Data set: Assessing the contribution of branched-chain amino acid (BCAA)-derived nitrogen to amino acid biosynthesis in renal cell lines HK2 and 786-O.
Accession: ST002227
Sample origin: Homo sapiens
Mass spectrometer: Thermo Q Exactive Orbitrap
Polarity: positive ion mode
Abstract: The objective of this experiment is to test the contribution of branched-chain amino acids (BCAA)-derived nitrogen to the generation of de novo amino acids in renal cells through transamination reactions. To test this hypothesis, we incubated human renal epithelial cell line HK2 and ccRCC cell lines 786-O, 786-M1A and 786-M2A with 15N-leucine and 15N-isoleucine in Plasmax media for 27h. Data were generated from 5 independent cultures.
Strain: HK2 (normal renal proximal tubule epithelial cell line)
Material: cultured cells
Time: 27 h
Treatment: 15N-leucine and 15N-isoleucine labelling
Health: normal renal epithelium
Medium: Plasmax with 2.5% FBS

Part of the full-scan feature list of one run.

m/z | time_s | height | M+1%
264.158 | 652 | 1.3e5 | -
277.094 | 652 | 1.2e5 | -
212.116 | 652 | 1.2e5 | -
164.136 | 652 | 1.1e5 | -
245.185 | 652 | 1.1e5 | -
273.167 | 652 | 1.1e5 | -
158.173 | 652 | 1.0e5 | -
135.048 | 653 | 7.7e5 | -
194.117 | 653 | 5.0e5 | -
129.065 | 653 | 1.6e5 | -
374.035 | 653 | 1.5e5 | -
189.123 | 653 | 1.4e5 | -
322.153 | 653 | 1.4e5 | -
132.065 | 653 | 1.4e5 | -
157.097 | 653 | 1.3e5 | -
262.123 | 653 | 1.0e5 | -
173.092 | 653 | 9.6e4 | -
82.052 | 653 | 9.4e4 | -
252.158 | 653 | 9.3e4 | -
115.075 | 653 | 9.1e4 | -
212.176 | 653 | 8.9e4 | -
409.124 | 654 | 2.5e5 | -
147.983 | 654 | 2.4e5 | -
367.120 | 654 | 2.3e5 | -
331.110 | 654 | 1.5e5 | -
220.177 | 654 | 1.4e5 | -
154.086 | 654 | 1.2e5 | -
512.414 | 654 | 1.1e5 | -
177.051 | 655 | 1.1e6 | -
333.175 | 655 | 5.9e5 | -
159.041 | 655 | 3.9e5 | -
122.081 | 655 | 2.5e5 | -
117.031 | 655 | 2.3e5 | -
254.044 | 655 | 1.8e5 | -
109.101 | 655 | 1.7e5 | -
277.198 | 655 | 1.4e5 | -
329.192 | 655 | 1.3e5 | -
100.039 | 655 | 1.2e5 | -
129.127 | 655 | 1.2e5 | -
164.091 | 655 | 1.1e5 | -
